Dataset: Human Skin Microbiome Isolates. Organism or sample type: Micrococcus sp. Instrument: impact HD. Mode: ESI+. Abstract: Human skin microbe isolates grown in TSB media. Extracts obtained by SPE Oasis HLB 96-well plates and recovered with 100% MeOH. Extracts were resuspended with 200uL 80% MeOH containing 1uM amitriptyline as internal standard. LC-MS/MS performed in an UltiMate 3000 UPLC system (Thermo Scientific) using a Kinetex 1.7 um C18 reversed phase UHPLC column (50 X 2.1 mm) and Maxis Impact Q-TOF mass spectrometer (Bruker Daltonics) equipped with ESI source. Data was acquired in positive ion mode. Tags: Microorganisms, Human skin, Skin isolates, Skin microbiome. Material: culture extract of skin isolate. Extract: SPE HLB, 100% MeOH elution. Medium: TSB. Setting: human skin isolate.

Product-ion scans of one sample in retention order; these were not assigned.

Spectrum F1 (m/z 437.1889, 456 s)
m/z	int
437.1877	100.0
326.1923	8.8
267.0948	6.4
229.1376	6.0
114.0971	6.0
435.2069	5.2

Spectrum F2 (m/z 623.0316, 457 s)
m/z	int
540.0041	100.0
623.0316	89.8
477.9848	37.0
558.0146	31.9
393.9648	23.1
475.9902	22.6
455.9819	18.9
413.9713	13.5
415.9648	13.0
331.9448	12.1
541.0066	11.1
351.9517	10.5
289.9309	7.7
457.9777	7.6
353.9468	5.2
269.9222	4.8
329.9477	4.4
245.9218	4.2

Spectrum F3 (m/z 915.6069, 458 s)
m/z	int
915.6065	100.0
856.2033	5.7
645.3557	5.6
855.2016	4.0
673.3856	2.3
213.0914	2.2
857.1968	2.0
646.3546	1.9

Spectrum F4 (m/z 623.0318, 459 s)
m/z	int
540.0043	100.0
623.0320	84.8
477.9861	42.2
558.0147	29.0
475.9903	24.4
393.9629	23.8
455.9833	21.1
413.9711	16.5
415.9658	16.5
331.9444	13.2
541.0054	10.0
351.9510	9.9
289.9304	7.2
457.9775	6.9
291.9270	5.8
478.9838	5.5
353.9473	5.3
333.9417	5.3

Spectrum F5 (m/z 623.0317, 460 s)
m/z	int
540.0042	100.0
623.0316	86.9
477.9847	40.9
558.0154	35.6
393.9636	25.5
475.9901	25.2
455.9830	18.4
415.9663	14.7
331.9440	13.7
413.9700	13.7
541.0092	9.2
351.9507	9.2
457.9783	8.2
289.9300	6.7
291.9261	5.6
395.9597	5.4
329.9489	5.3
391.9690	4.9

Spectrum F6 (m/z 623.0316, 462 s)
m/z	int
540.0037	100.0
623.0309	98.0
477.9858	37.5
558.0151	32.8
393.9648	24.7
475.9905	23.0
455.9822	21.5
413.9705	16.0
415.9670	14.1
331.9428	10.7
541.0078	9.2
351.9508	8.9
457.9780	7.2
289.9294	7.0
395.9613	5.6
373.9574	5.4
329.9473	4.4
291.9262	4.3

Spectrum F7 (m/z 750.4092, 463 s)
m/z	int
709.3827	100.0
711.3815	65.4
710.3854	53.7
712.3876	19.2
713.3868	4.2
693.3513	2.9
750.4112	2.9

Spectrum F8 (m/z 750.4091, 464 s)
m/z	int
709.3821	100.0
711.3815	44.1
710.3846	42.3
712.3843	15.5
750.4129	2.2
713.3822	2.0

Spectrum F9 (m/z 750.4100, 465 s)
m/z	int
709.3826	100.0
711.3811	62.5
710.3848	54.5
712.3848	23.1
693.3482	4.9
713.3874	4.8
124.0603	2.5

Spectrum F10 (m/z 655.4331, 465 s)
m/z	int
460.2896	100.0
655.4340	96.1
445.2656	31.3
461.2929	25.1
446.2729	11.9
244.1128	7.2
462.2999	7.1
417.2320	3.9
443.2816	3.9
447.2699	3.1
107.9353	3.1
311.2813	2.6
478.2956	2.5

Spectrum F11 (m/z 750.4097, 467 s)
m/z	int
709.3807	100.0
711.3824	53.3
710.3884	47.9
712.3835	19.8
713.3789	3.2
693.3578	2.5

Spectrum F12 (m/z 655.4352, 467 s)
m/z	int
460.2907	100.0
655.4344	86.0
445.2669	36.2
461.2935	34.4
446.2700	13.9
462.2926	7.8
244.1130	6.4
216.9082	4.0
447.2709	4.0
283.2475	3.6
255.1155	3.5
443.2866	3.4
95.0546	3.4
653.2663	3.1
